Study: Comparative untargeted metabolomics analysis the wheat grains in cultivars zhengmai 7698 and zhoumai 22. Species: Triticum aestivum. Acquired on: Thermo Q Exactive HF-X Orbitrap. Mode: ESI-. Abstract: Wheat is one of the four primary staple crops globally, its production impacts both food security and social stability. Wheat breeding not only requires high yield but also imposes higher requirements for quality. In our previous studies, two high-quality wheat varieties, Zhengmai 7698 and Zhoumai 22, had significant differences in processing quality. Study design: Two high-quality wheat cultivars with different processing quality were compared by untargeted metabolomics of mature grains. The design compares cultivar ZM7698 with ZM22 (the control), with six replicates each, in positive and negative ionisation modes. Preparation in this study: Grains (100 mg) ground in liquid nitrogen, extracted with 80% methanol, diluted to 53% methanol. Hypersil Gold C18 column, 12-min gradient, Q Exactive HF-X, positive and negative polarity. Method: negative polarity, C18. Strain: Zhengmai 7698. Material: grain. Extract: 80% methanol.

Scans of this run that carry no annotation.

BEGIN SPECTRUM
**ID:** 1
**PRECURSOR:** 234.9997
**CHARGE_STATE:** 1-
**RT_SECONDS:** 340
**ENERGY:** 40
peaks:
68.9945 (11)
92.9946 (10)
99.0047 (5)
104.9954 (6)
111.0051 (6)
116.9948 (25)
118.9942 (4)
120.9901 (5)
128.9949 (44)
131.0119 (9)
136.9857 (6)
139.0004 (4)
140.9964 (6)
142.9922 (5)
144.9910 (6)
147.0067 (7)
149.0030 (7)
151.0017 (5)
151.0185 (11)
154.9952 (6)
159.0066 (6)
164.9985 (5)
166.9922 (70)
167.0122 (8)
170.9888 (13)
171.0078 (6)
175.0004 (14)
178.9936 (8)
187.0011 (17)
191.1090 (7)
194.9875 (92)
195.0081 (17)
206.9901 (18)
214.9935 (100)
215.0143 (20)
235.0029 (84)
END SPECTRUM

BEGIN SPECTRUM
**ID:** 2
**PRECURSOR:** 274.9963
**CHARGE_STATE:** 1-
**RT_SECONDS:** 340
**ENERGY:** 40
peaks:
68.9951 (10)
70.9930 (7)
78.9994 (7)
90.9993 (8)
92.9946 (33)
111.0056 (6)
116.9959 (9)
118.9932 (8)
120.9896 (77)
123.0052 (6)
128.9953 (15)
130.9931 (11)
140.9956 (54)
142.9916 (16)
159.0067 (9)
161.0022 (89)
166.9948 (10)
167.0121 (7)
170.9885 (25)
171.0074 (11)
178.9924 (29)
187.0015 (11)
190.9952 (19)
194.9900 (9)
206.9895 (32)
207.0085 (9)
211.0016 (21)
214.9934 (17)
215.0163 (6)
226.9927 (17)
231.0057 (39)
234.9839 (18)
235.0054 (22)
254.9912 (31)
255.0177 (12)
274.9998 (100)
END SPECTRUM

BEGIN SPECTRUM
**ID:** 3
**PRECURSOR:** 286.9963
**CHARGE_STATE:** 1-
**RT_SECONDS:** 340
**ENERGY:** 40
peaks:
92.9956 (14)
108.9903 (7)
116.9946 (80)
128.9966 (9)
132.9912 (10)
133.0282 (34)
140.9964 (10)
143.0103 (16)
152.9977 (11)
154.9918 (44)
163.0166 (15)
170.9889 (13)
174.9999 (7)
178.9926 (25)
182.9867 (100)
183.0266 (8)
187.0025 (8)
190.9930 (14)
199.0023 (10)
200.0085 (87)
202.9932 (78)
206.9893 (17)
207.0083 (8)
215.0322 (65)
216.9573 (24)
218.9898 (28)
219.0084 (7)
220.9865 (7)
222.9999 (29)
226.9928 (23)
238.9928 (13)
247.0041 (18)
247.0254 (7)
266.9921 (35)
272.0338 (8)
287.0002 (48)
END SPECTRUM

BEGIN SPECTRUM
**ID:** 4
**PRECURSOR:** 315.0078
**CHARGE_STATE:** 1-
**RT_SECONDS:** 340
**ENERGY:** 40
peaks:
59.0129 (7)
116.9948 (12)
132.9903 (7)
140.9956 (8)
143.0111 (9)
151.0014 (9)
154.9928 (6)
166.9933 (10)
171.0056 (23)
178.9932 (17)
182.9875 (10)
186.9997 (8)
190.9936 (12)
191.0132 (23)
206.9873 (21)
207.0074 (5)
210.9826 (6)
211.0000 (5)
211.0190 (14)
213.0159 (9)
215.1309 (13)
215.1571 (11)
218.9881 (5)
226.9936 (11)
228.9907 (8)
230.9891 (9)
231.0272 (6)
234.9809 (19)
241.0527 (8)
254.9865 (19)
266.9837 (10)
274.9945 (17)
295.0063 (18)
300.0652 (8)
300.9973 (6)
315.0090 (100)
END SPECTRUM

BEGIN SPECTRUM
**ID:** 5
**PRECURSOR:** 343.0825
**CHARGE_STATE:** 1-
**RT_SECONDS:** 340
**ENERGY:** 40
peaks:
59.0130 (6)
96.9596 (6)
120.9958 (30)
140.9965 (5)
146.9886 (12)
166.9939 (6)
171.0076 (9)
178.9951 (9)
190.9947 (10)
194.9891 (7)
199.0009 (14)
200.0117 (11)
206.9897 (8)
214.9959 (11)
216.0202 (30)
216.9915 (6)
218.9893 (6)
219.0098 (11)
234.9841 (7)
237.0587 (5)
238.9952 (7)
239.0175 (6)
241.0539 (12)
254.9904 (7)
255.0705 (7)
259.0263 (6)
262.9966 (7)
267.0698 (9)
269.0465 (20)
283.0605 (22)
284.0688 (26)
299.0979 (13)
301.0073 (6)
302.9937 (10)
328.0630 (12)
343.0875 (100)
END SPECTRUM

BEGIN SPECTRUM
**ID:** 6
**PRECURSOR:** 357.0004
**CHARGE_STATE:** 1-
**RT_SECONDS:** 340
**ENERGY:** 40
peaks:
92.9951 (16)
93.0345 (16)
94.9942 (16)
116.9959 (21)
121.0298 (28)
128.9970 (16)
133.0301 (25)
134.0362 (76)
135.0443 (100)
137.0244 (15)
140.9974 (23)
149.0249 (30)
150.0332 (24)
161.0039 (24)
164.0492 (22)
166.9928 (15)
177.0199 (20)
178.0284 (21)
179.0351 (45)
188.9988 (15)
193.0144 (18)
202.9957 (16)
204.9924 (25)
209.0045 (16)
212.9987 (17)
215.1871 (36)
232.9878 (38)
240.9918 (17)
268.9874 (20)
276.9962 (22)
295.1024 (21)
298.0896 (22)
300.9905 (16)
313.1086 (87)
337.0012 (28)
342.0775 (17)
END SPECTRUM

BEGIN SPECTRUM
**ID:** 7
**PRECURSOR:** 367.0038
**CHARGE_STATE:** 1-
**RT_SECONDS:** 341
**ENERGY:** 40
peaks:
111.0066 (24)
112.9854 (25)
115.0758 (23)
116.9964 (32)
128.9958 (59)
166.9946 (41)
173.0049 (29)
176.9990 (24)
178.9926 (99)
182.9893 (23)
190.9952 (25)
194.9876 (66)
197.0054 (25)
198.9992 (92)
202.9955 (23)
211.0023 (22)
214.9961 (49)
216.9925 (40)
219.0080 (43)
219.7558 (24)
222.9845 (42)
223.0039 (22)
239.0163 (24)
242.9873 (96)
262.9999 (50)
278.0637 (39)
283.0062 (39)
306.0555 (24)
307.0661 (25)
307.1455 (38)
321.0767 (80)
326.9950 (28)
336.1055 (43)
337.0769 (43)
352.1013 (31)
367.0088 (100)
END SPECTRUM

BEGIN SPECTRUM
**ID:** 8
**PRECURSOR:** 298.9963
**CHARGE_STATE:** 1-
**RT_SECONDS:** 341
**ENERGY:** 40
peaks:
92.9957 (22)
116.9946 (36)
127.0011 (17)
128.9952 (32)
146.9899 (17)
147.0076 (23)
147.0462 (18)
151.0191 (21)
154.9952 (31)
166.9942 (55)
170.9893 (27)
175.0026 (37)
182.9894 (36)
190.9930 (53)
194.9894 (51)
195.0091 (38)
197.0056 (17)
202.9957 (25)
210.9836 (18)
211.0029 (29)
213.8556 (100)
214.9962 (67)
215.0156 (24)
218.9908 (44)
230.9864 (32)
232.9872 (19)
235.0020 (24)
238.9940 (50)
250.9976 (24)
258.9848 (17)
259.0080 (27)
269.0497 (22)
278.9923 (43)
279.0186 (29)
284.0369 (30)
284.0736 (31)
END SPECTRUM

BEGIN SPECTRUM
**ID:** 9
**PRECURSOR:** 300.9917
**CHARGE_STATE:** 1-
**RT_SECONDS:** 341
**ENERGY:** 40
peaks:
92.9955 (11)
116.9948 (16)
128.9949 (38)
149.0013 (20)
156.9899 (25)
164.9983 (9)
166.9922 (19)
169.0098 (9)
170.9879 (11)
176.9962 (64)
192.9930 (9)
194.9874 (21)
197.0028 (73)
204.9886 (13)
212.9974 (14)
215.0376 (14)
216.9911 (16)
217.0119 (34)
232.9871 (20)
237.0184 (12)
239.0378 (9)
240.0453 (10)
240.9944 (16)
243.0300 (23)
252.9942 (13)
257.0468 (15)
260.9818 (18)
261.0067 (13)
268.0424 (10)
269.0456 (31)
271.0292 (10)
280.9892 (30)
281.0139 (11)
282.9955 (25)
285.0410 (64)
286.0488 (100)
END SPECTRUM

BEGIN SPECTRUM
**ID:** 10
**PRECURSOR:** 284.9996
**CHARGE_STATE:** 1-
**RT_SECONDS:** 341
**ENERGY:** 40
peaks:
92.9947 (23)
94.9949 (20)
116.9950 (34)
120.9909 (19)
128.9952 (33)
131.0704 (29)
132.9897 (25)
137.0012 (21)
140.9968 (18)
146.9863 (46)
152.9961 (26)
154.9917 (76)
160.9867 (15)
161.0034 (32)
168.9914 (23)
170.9894 (17)
173.0043 (15)
176.9982 (24)
178.9920 (67)
180.9927 (34)
181.0103 (35)
188.9987 (14)
197.0051 (17)
200.9968 (20)
201.0173 (16)
204.9937 (19)
216.9895 (100)
217.0096 (14)
220.9835 (67)
221.0058 (17)
224.9974 (36)
237.0003 (15)
244.9881 (94)
256.9889 (19)
264.9954 (72)
268.9420 (38)
END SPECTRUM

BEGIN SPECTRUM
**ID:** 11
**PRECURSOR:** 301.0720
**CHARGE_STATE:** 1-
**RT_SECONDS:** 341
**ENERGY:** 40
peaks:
92.9946 (3)
116.9948 (5)
128.9947 (9)
149.0012 (5)
156.9900 (8)
166.9918 (6)
169.0077 (3)
176.9963 (15)
185.0031 (3)
194.9874 (6)
197.0027 (18)
204.9892 (5)
212.0481 (4)
215.0347 (5)
216.9908 (4)
217.0118 (8)
227.0345 (4)
232.9870 (7)
237.0177 (4)
239.0346 (6)
240.0425 (4)
240.9905 (4)
243.0298 (9)
252.9893 (4)
257.0457 (9)
260.9818 (4)
261.0062 (3)
268.0378 (5)
269.0459 (14)
271.0248 (6)
280.9890 (6)
281.0186 (3)
282.9955 (8)
285.0406 (27)
286.0485 (45)
301.0718 (100)
END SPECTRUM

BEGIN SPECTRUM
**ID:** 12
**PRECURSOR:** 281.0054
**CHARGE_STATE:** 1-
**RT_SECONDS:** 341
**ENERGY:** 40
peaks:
92.9945 (37)
108.9907 (21)
116.9946 (52)
128.9950 (66)
132.9911 (26)
144.9902 (34)
149.0031 (23)
152.9977 (30)
154.9939 (22)
156.9919 (29)
164.9957 (40)
166.9923 (55)
168.9930 (24)
170.9872 (40)
172.9868 (27)
173.0041 (37)
176.9987 (66)
177.0183 (24)
180.9921 (29)
192.9926 (41)
193.0120 (23)
194.9866 (57)
197.0053 (77)
200.9997 (45)
204.9914 (37)
213.0000 (48)
213.1161 (31)
216.9917 (31)
217.0116 (24)
220.9868 (23)
221.0057 (40)
232.9870 (67)
233.0092 (35)
240.9943 (100)
260.9801 (40)
261.0036 (84)
END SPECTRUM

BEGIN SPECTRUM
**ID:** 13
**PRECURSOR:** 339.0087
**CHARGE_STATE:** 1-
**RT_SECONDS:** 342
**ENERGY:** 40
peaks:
92.9956 (31)
116.9960 (32)
128.9955 (48)
144.9905 (19)
149.0027 (19)
154.9931 (18)
161.0037 (15)
164.9979 (27)
166.9924 (43)
171.0076 (16)
182.9907 (19)
185.0043 (15)
187.0009 (38)
190.9948 (18)
191.0136 (19)
194.9877 (69)
202.9946 (29)
204.9915 (28)
207.0083 (16)
211.0206 (16)
214.9930 (73)
230.9904 (33)
232.9859 (21)
235.0010 (45)
250.9971 (32)
254.9862 (17)
255.0109 (17)
271.1584 (29)
275.0172 (32)
278.9921 (27)
290.9865 (20)
298.9994 (28)
301.0070 (28)
319.0046 (29)
321.0033 (34)
339.0102 (100)
END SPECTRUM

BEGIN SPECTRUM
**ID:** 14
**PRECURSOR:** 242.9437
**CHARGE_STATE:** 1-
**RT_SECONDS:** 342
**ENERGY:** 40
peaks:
58.9928 (7)
68.9946 (9)
92.9953 (6)
104.9955 (6)
116.9949 (16)
118.9651 (13)
128.9958 (100)
130.9916 (22)
132.9903 (8)
135.0060 (4)
146.9604 (65)
146.9867 (9)
152.9960 (19)
154.9940 (8)
156.9897 (12)
159.0073 (6)
163.0014 (4)
166.9923 (25)
173.0044 (4)
174.9555 (91)
175.0017 (6)
176.9981 (5)
178.9948 (9)
181.1249 (5)
182.9896 (17)
183.0077 (8)
194.9872 (41)
195.0058 (5)
202.9959 (28)
203.0146 (10)
207.1045 (4)
214.9960 (6)
222.9843 (42)
223.0027 (19)
223.0221 (7)
225.1133 (17)
END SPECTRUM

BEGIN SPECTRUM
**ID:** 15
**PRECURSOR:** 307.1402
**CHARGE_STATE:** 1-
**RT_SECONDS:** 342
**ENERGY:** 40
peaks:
59.0126 (21)
71.0126 (9)
85.0288 (1)
87.0079 (1)
89.0232 (12)
92.9950 (1)
99.0803 (10)
101.0232 (8)
113.0233 (5)
116.9954 (1)
119.0340 (5)
127.0752 (3)
128.9971 (1)
129.0922 (1)
137.0965 (3)
141.0926 (1)
145.0860 (43)
152.9961 (3)
154.9928 (1)
218.9894 (1)
239.0920 (1)
239.1288 (8)
266.9896 (1)
286.9962 (1)
300.9713 (1)
301.0120 (1)
307.1400 (100)
END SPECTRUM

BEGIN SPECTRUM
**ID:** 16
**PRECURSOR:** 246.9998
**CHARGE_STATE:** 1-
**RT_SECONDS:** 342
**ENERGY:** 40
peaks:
86.9882 (4)
92.9945 (7)
99.0049 (4)
108.9906 (6)
111.0051 (4)
116.9945 (13)
118.9917 (10)
119.0105 (8)
128.9946 (11)
130.9915 (19)
132.9896 (12)
138.9990 (7)
140.9948 (30)
154.9931 (5)
156.9913 (6)
159.0070 (12)
163.0021 (7)
166.9945 (7)
170.9886 (6)
176.9976 (4)
178.9922 (79)
179.0351 (5)
180.9894 (10)
182.9892 (8)
183.0090 (5)
187.0006 (16)
190.9943 (4)
198.9824 (8)
199.0010 (33)
203.0148 (5)
206.9894 (66)
207.0085 (18)
218.9899 (5)
226.9937 (67)
227.0153 (15)
247.0027 (100)
END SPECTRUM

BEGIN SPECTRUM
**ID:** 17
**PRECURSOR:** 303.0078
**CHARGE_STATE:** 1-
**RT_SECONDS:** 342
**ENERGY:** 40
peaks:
92.9947 (18)
103.0000 (14)
104.9958 (9)
111.0063 (10)
116.9960 (9)
120.9911 (9)
128.9956 (18)
133.0299 (9)
140.9973 (9)
142.9938 (10)
146.9884 (9)
154.9940 (16)
159.0060 (15)
166.9922 (22)
170.9890 (26)
178.9946 (33)
179.0144 (14)
193.0529 (12)
194.9899 (14)
199.0014 (25)
206.9898 (10)
214.9959 (20)
216.9893 (27)
217.1517 (13)
217.1782 (11)
218.9895 (9)
219.0079 (14)
222.9846 (13)
235.0029 (11)
242.9916 (19)
254.9906 (13)
262.9949 (22)
268.9423 (29)
282.9865 (29)
284.9737 (100)
288.0621 (16)
END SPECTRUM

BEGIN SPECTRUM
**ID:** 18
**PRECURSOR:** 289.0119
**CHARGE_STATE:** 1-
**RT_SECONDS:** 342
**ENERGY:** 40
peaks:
92.9958 (18)
94.9940 (25)
96.9592 (33)
102.9991 (49)
111.0064 (27)
114.9990 (61)
116.9948 (71)
123.0068 (19)
128.9958 (45)
132.9915 (19)
135.0053 (100)
137.0031 (29)
144.9917 (22)
152.9960 (32)
154.9920 (60)
155.0115 (93)
164.9962 (79)
173.0040 (26)
176.9989 (15)
180.9926 (29)
182.9895 (38)
185.0029 (53)
187.0011 (21)
200.9994 (52)
204.9919 (30)
205.0118 (42)
209.0074 (21)
220.9864 (28)
221.0062 (27)
225.0177 (51)
228.9901 (60)
240.9883 (57)
245.0251 (16)
249.0009 (66)
268.9885 (58)
269.0140 (37)
END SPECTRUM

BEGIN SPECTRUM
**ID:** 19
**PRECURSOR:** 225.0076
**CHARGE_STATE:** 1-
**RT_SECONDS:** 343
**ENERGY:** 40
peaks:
59.0127 (4)
68.9946 (3)
74.9896 (5)
89.0241 (2)
92.9956 (5)
93.0010 (2)
97.0295 (2)
116.9947 (2)
128.9950 (5)
130.9933 (2)
132.9896 (3)
140.9955 (3)
149.0034 (2)
150.9882 (5)
154.9926 (3)
156.9919 (8)
157.0116 (2)
157.0886 (3)
164.9986 (4)
176.9962 (10)
181.1232 (4)
184.9873 (5)
185.0052 (4)
197.0060 (2)
204.9688 (2)
204.9896 (52)
207.1031 (4)
208.9443 (2)
208.9550 (3)
208.9760 (72)
216.8635 (4)
225.0086 (100)
END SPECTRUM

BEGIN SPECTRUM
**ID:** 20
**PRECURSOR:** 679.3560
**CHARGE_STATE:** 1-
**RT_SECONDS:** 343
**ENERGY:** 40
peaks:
57.0335 (77)
59.0130 (46)
99.0446 (36)
101.0239 (28)
300.9941 (100)
679.3643 (66)
END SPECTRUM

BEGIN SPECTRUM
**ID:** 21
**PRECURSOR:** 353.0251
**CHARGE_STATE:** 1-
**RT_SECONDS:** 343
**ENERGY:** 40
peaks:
96.9598 (20)
128.9967 (24)
133.0296 (23)
140.9966 (33)
152.9974 (32)
154.9933 (24)
161.0035 (32)
170.9889 (27)
173.0044 (26)
178.9952 (31)
180.9923 (21)
181.0099 (27)
188.9964 (63)
200.0091 (83)
200.9985 (26)
204.9918 (39)
209.0022 (50)
215.0324 (100)
215.2490 (50)
216.9925 (27)
220.9851 (24)
224.9983 (23)
228.9908 (33)
229.0110 (46)
248.9972 (21)
249.0214 (21)
251.0743 (40)
264.9914 (24)
279.0703 (36)
283.0232 (27)
285.0382 (59)
292.9877 (22)
300.9942 (21)
323.0553 (47)
333.0197 (21)
338.0796 (59)
END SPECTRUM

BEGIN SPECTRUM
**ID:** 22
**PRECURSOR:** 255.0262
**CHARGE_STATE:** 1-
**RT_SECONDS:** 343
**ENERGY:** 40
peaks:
92.9957 (22)
104.9949 (15)
111.0042 (16)
116.9948 (22)
128.9947 (30)
131.0122 (17)
139.0008 (8)
140.9952 (29)
142.9918 (29)
151.0170 (41)
151.1138 (8)
153.0934 (13)
159.0068 (8)
164.9985 (8)
166.9946 (60)
167.0131 (13)
170.9892 (46)
171.0082 (10)
171.0267 (11)
175.0025 (12)
178.9921 (28)
187.0023 (25)
187.0995 (10)
190.9931 (19)
194.9898 (70)
195.0083 (22)
206.9902 (38)
207.0091 (14)
211.1367 (14)
214.9934 (100)
215.0153 (27)
216.9197 (18)
226.9973 (14)
234.9839 (22)
235.0031 (46)
235.0235 (15)
END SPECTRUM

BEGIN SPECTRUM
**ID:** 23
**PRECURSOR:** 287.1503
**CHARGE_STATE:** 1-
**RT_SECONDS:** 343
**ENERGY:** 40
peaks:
59.0127 (46)
92.9948 (4)
108.9898 (4)
116.9948 (23)
128.9969 (3)
132.9913 (3)
133.0286 (10)
140.9952 (5)
143.0108 (5)
152.9977 (3)
154.9919 (11)
163.0194 (5)
170.9891 (3)
175.0006 (3)
178.9946 (9)
182.9871 (27)
188.0107 (3)
190.9925 (6)
198.9998 (5)
200.0088 (26)
202.9934 (21)
206.9898 (8)
207.0089 (3)
209.1182 (6)
215.0324 (20)
218.9899 (9)
223.0007 (8)
223.0397 (16)
225.1497 (4)
226.9937 (9)
227.1289 (35)
238.9928 (4)
247.0039 (8)
266.9921 (11)
269.1394 (9)
287.1504 (100)
END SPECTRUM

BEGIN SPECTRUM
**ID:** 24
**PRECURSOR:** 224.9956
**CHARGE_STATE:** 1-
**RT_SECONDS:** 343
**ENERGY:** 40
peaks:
59.0126 (3)
68.9946 (2)
74.9896 (6)
92.9953 (6)
97.0284 (3)
128.9949 (5)
140.9956 (3)
150.9877 (7)
154.9918 (4)
156.9899 (7)
157.0859 (2)
164.9966 (3)
176.9964 (10)
181.1224 (2)
184.9868 (5)
185.0043 (4)
197.0050 (2)
204.9690 (2)
204.9895 (58)
207.1022 (4)
208.9435 (3)
208.9546 (3)
208.9760 (100)
213.9841 (5)
END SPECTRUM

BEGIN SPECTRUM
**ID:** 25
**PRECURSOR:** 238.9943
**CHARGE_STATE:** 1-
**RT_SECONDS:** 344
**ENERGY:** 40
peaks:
121.0650 (4)
137.0963 (100)
149.0965 (2)
178.9927 (2)
190.9924 (2)
193.0844 (3)
218.9874 (3)
238.9915 (5)
END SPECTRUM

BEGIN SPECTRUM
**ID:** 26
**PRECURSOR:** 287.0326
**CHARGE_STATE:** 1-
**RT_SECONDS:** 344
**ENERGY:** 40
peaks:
59.0127 (100)
92.9958 (5)
108.9907 (4)
116.9947 (32)
128.9968 (5)
133.0285 (12)
140.9952 (6)
143.0106 (6)
152.9979 (4)
154.9918 (17)
163.0172 (8)
170.9885 (4)
178.9947 (13)
182.9872 (38)
183.0263 (5)
190.9922 (8)
199.0021 (6)
200.0088 (27)
202.9933 (26)
203.0113 (4)
206.9901 (13)
207.0091 (4)
207.1414 (5)
209.1183 (13)
215.0325 (18)
218.9869 (13)
219.0097 (4)
223.0004 (11)
223.0395 (23)
225.1485 (8)
226.9936 (12)
227.1287 (75)
238.9972 (5)
247.0035 (11)
266.9921 (18)
269.1400 (22)
END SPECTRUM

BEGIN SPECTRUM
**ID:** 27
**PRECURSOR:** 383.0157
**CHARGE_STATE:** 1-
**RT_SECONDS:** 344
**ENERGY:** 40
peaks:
110.9756 (19)
116.9956 (28)
128.9965 (18)
140.9960 (24)
154.9928 (19)
166.9932 (20)
170.9893 (18)
171.0076 (21)
173.0040 (22)
175.1123 (20)
178.9944 (28)
188.9998 (25)
190.9944 (82)
199.0015 (18)
209.0041 (20)
211.0011 (38)
216.1275 (100)
216.9931 (20)
218.9869 (80)
219.1049 (19)
231.0085 (31)
232.9853 (21)
238.9933 (95)
254.9879 (19)
256.9869 (21)
259.0009 (86)
274.9948 (24)
279.0105 (51)
299.0165 (34)
301.0024 (26)
322.9972 (19)
337.0731 (22)
342.9924 (20)
352.0968 (23)
353.0687 (20)
362.9993 (28)
END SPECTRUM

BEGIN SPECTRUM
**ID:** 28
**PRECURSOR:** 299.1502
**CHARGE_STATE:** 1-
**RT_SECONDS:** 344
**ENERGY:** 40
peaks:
65.0385 (49)
83.0491 (48)
92.9957 (24)
116.9947 (49)
127.0390 (45)
128.9951 (46)
147.0070 (24)
151.0188 (29)
154.9951 (26)
164.9977 (22)
166.9941 (54)
170.9888 (30)
175.0025 (28)
182.9890 (43)
190.9950 (65)
194.9893 (57)
195.0083 (31)
202.9934 (40)
210.9834 (21)
211.0016 (44)
214.9961 (57)
218.9870 (48)
230.9904 (39)
232.9869 (26)
235.0026 (27)
238.9946 (65)
241.0498 (41)
250.9970 (30)
255.1642 (25)
259.0063 (38)
269.0456 (100)
278.9920 (48)
279.0171 (31)
284.0369 (22)
284.0731 (67)
299.1529 (56)
END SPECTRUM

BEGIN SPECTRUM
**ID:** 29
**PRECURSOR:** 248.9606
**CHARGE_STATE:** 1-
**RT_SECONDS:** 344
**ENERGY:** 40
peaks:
68.9950 (3)
92.9946 (6)
108.9903 (2)
112.9846 (100)
116.9947 (16)
118.9941 (3)
132.9902 (4)
136.9861 (2)
140.9949 (7)
144.9911 (2)
146.9884 (3)
152.9967 (3)
154.9918 (6)
160.9864 (3)
161.0033 (7)
164.9979 (6)
165.0930 (2)
168.9913 (3)
173.0026 (2)
178.9938 (7)
180.9739 (3)
180.9923 (9)
181.0100 (4)
181.0509 (2)
182.9867 (14)
185.0044 (3)
188.9968 (14)
189.0893 (5)
200.9970 (7)
205.0117 (3)
208.9872 (5)
209.0050 (10)
220.9830 (3)
221.0054 (4)
228.9928 (23)
229.0122 (9)
END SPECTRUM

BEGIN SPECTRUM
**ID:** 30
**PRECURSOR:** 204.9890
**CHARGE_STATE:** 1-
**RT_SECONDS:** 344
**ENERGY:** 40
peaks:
62.9881 (1)
68.9946 (7)
75.0077 (2)
78.9984 (1)
92.9946 (2)
94.9938 (1)
99.0040 (2)
101.0202 (1)
108.9905 (1)
116.9947 (12)
118.9926 (2)
120.9908 (1)
128.9948 (4)
135.0072 (1)
137.0013 (5)
137.0214 (1)
140.9966 (1)
144.9897 (6)
145.0104 (1)
149.0022 (1)
154.9917 (5)
156.9917 (5)
157.0099 (2)
161.0221 (1)
162.0329 (1)
164.9963 (18)
173.0028 (1)
176.9984 (3)
177.0164 (1)
179.0701 (1)
184.9684 (1)
184.9865 (4)
185.0046 (12)
185.0238 (2)
190.0265 (3)
204.9894 (100)
END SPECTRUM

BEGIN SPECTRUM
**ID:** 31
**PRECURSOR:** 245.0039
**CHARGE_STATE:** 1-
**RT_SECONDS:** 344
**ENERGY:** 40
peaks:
68.9945 (5)
128.9949 (7)
130.9919 (2)
156.9901 (6)
176.9985 (8)
178.9919 (10)
180.9633 (3)
180.9888 (100)
184.9872 (4)
185.0051 (3)
197.0050 (3)
204.9926 (23)
205.0109 (5)
216.9892 (10)
224.9966 (14)
225.0186 (3)
245.0072 (20)
END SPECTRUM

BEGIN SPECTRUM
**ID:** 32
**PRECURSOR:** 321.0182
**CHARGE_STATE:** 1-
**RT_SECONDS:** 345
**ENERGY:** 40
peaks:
83.0491 (41)
92.9945 (37)
102.9989 (31)
116.9963 (25)
120.9910 (24)
123.0053 (31)
128.9951 (68)
134.0380 (25)
135.0071 (23)
140.9955 (36)
143.0114 (38)
149.0034 (25)
156.9920 (24)
166.9943 (32)
169.0100 (44)
175.0417 (22)
176.9966 (56)
193.0538 (22)
193.0871 (34)
194.9897 (29)
197.0032 (62)
204.9926 (31)
209.1211 (22)
212.9962 (31)
214.8885 (91)
216.9899 (37)
217.0101 (42)
232.9872 (44)
237.0191 (36)
252.9940 (35)
253.1080 (100)
257.0256 (24)
261.0023 (25)
280.9884 (30)
281.0137 (23)
301.0179 (25)
END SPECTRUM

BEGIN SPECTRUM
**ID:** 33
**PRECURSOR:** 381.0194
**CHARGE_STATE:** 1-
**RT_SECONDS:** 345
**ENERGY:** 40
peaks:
68.9949 (23)
116.9957 (28)
128.9964 (25)
140.9961 (26)
152.9972 (40)
161.0033 (40)
168.9921 (47)
173.0012 (68)
178.9937 (25)
181.0104 (30)
188.9964 (90)
190.9947 (33)
193.0082 (100)
193.0862 (26)
200.9986 (24)
204.9918 (24)
206.9899 (44)
209.0051 (44)
213.0154 (66)
216.9902 (77)
224.9992 (28)
228.9930 (45)
232.9847 (27)
233.0242 (26)
237.0010 (54)
238.9953 (24)
252.9915 (26)
256.9819 (25)
257.0080 (78)
264.9934 (25)
276.9911 (21)
277.0180 (22)
297.0265 (24)
320.9843 (32)
340.9925 (34)
361.0013 (43)
END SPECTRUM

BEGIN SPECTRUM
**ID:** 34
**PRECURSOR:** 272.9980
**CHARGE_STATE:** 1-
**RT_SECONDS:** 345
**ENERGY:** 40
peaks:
92.9947 (15)
116.9946 (26)
128.9947 (31)
140.9967 (10)
142.9939 (9)
149.0014 (40)
154.9941 (11)
156.9919 (9)
161.0035 (9)
164.9981 (11)
166.9920 (30)
169.0076 (100)
176.9966 (14)
178.9941 (12)
184.9862 (9)
185.0043 (26)
187.0012 (10)
188.9975 (9)
189.0138 (38)
192.9933 (15)
204.9901 (38)
205.0114 (17)
205.0480 (80)
208.9859 (8)
209.0235 (12)
212.9973 (38)
216.9925 (12)
224.9960 (13)
232.9872 (68)
233.0071 (37)
243.0299 (26)
244.9875 (12)
252.9944 (48)
253.0198 (25)
258.0536 (45)
273.0007 (43)
END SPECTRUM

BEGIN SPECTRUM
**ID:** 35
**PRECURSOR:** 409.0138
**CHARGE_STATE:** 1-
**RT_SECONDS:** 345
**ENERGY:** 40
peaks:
50.0427 (35)
59.0129 (38)
68.9949 (38)
78.9585 (33)
116.9966 (43)
128.9969 (56)
137.0245 (65)
140.9977 (38)
147.1175 (34)
151.0072 (38)
152.9972 (96)
161.0039 (34)
161.0219 (47)
166.9953 (41)
173.0031 (71)
176.9974 (38)
178.9953 (51)
180.9927 (47)
188.9976 (60)
190.9953 (64)
193.0101 (52)
200.9980 (81)
205.0501 (73)
216.9930 (91)
218.9888 (41)
221.0058 (100)
225.0192 (38)
228.9904 (42)
241.0129 (81)
273.0395 (70)
281.0230 (39)
300.9891 (98)
341.1118 (73)
345.0107 (40)
348.2511 (79)
369.0008 (36)
END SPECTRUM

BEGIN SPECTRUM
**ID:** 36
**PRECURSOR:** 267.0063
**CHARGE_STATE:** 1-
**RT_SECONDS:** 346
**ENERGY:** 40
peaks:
68.9945 (16)
96.9589 (53)
116.9947 (31)
118.9941 (11)
128.9951 (28)
130.9936 (15)
132.9909 (11)
136.9847 (43)
140.9946 (45)
146.9868 (22)
150.9998 (27)
154.9917 (15)
159.0064 (10)
161.0029 (12)
163.0184 (10)
168.9905 (16)
170.9883 (12)
176.9979 (10)
178.9920 (100)
182.9885 (24)
183.0078 (11)
187.0022 (10)
190.9931 (20)
198.9823 (10)
199.0011 (43)
202.9948 (14)
206.9870 (92)
207.0080 (20)
215.1988 (38)
216.9889 (17)
218.9892 (27)
226.9935 (85)
227.0150 (17)
238.9933 (21)
247.0027 (74)
249.0023 (12)
END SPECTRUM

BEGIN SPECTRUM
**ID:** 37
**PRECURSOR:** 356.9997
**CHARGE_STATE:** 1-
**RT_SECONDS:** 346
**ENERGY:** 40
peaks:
116.9963 (22)
128.9961 (30)
133.0287 (29)
134.0382 (26)
135.0443 (100)
149.0249 (16)
161.0035 (13)
166.9938 (19)
177.0211 (26)
178.0291 (26)
179.0349 (44)
179.0723 (13)
180.9929 (13)
187.0004 (14)
188.9989 (16)
200.9997 (21)
202.9963 (19)
204.9921 (38)
209.0056 (16)
212.9991 (17)
221.0065 (14)
228.9930 (16)
232.9872 (37)
233.0087 (16)
240.9930 (23)
248.9999 (15)
252.9943 (23)
268.9886 (23)
272.9997 (14)
276.9938 (15)
297.0811 (13)
301.0036 (31)
311.0611 (13)
313.1133 (15)
316.9968 (22)
337.0035 (27)
END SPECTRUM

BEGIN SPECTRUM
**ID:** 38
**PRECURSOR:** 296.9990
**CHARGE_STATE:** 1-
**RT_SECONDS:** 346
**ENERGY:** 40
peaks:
116.9964 (24)
128.9966 (16)
132.9916 (21)
140.9951 (34)
149.0040 (19)
149.0983 (17)
152.9975 (17)
153.0170 (21)
161.0044 (15)
169.0100 (19)
173.0035 (17)
173.0236 (15)
178.9949 (15)
188.9967 (42)
190.9918 (27)
193.0108 (17)
193.0305 (17)
209.0060 (21)
212.9998 (20)
216.1580 (19)
216.9914 (50)
228.9930 (86)
229.0131 (24)
232.9867 (19)
236.9970 (40)
239.1327 (19)
248.9993 (24)
256.9884 (100)
257.0140 (20)
264.0837 (21)
267.0711 (22)
276.9952 (65)
277.0230 (14)
282.0582 (64)
282.0958 (16)
296.9994 (85)
END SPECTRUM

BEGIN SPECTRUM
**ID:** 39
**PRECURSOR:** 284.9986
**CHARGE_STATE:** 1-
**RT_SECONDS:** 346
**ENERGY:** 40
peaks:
68.9952 (13)
92.9947 (20)
116.9945 (21)
128.9954 (31)
132.9899 (17)
136.9861 (15)
137.0029 (12)
140.9950 (23)
146.9862 (18)
152.9976 (14)
154.9918 (31)
161.0033 (28)
166.9941 (12)
168.9929 (19)
176.9965 (20)
178.9921 (70)
180.9927 (23)
181.0104 (29)
188.9964 (18)
194.9892 (15)
197.0049 (21)
199.0017 (12)
200.9987 (11)
201.0170 (19)
204.9937 (21)
215.0358 (12)
216.9892 (100)
217.1474 (11)
220.9863 (21)
224.9974 (32)
237.0004 (11)
244.9875 (97)
256.9888 (22)
264.9951 (78)
265.0206 (14)
268.9485 (12)
END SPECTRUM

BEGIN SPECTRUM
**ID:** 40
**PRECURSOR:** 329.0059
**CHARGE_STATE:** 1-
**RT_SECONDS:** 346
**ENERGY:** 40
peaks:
116.9957 (19)
127.0767 (17)
128.9969 (35)
140.9965 (26)
144.9913 (18)
156.9904 (39)
161.0034 (35)
164.9979 (19)
176.9962 (41)
178.9938 (28)
180.9920 (22)
181.0101 (31)
185.0035 (23)
192.9920 (19)
193.0481 (63)
194.9893 (24)
197.0052 (20)
200.9968 (39)
202.9949 (26)
204.9899 (43)
209.0818 (28)
212.9984 (20)
215.1170 (100)
216.9923 (33)
221.0051 (20)
224.9967 (42)
228.9915 (41)
240.9895 (98)
245.0065 (24)
248.9980 (40)
261.0362 (45)
268.9884 (67)
288.9951 (70)
299.0576 (20)
301.0044 (26)
308.9977 (44)
END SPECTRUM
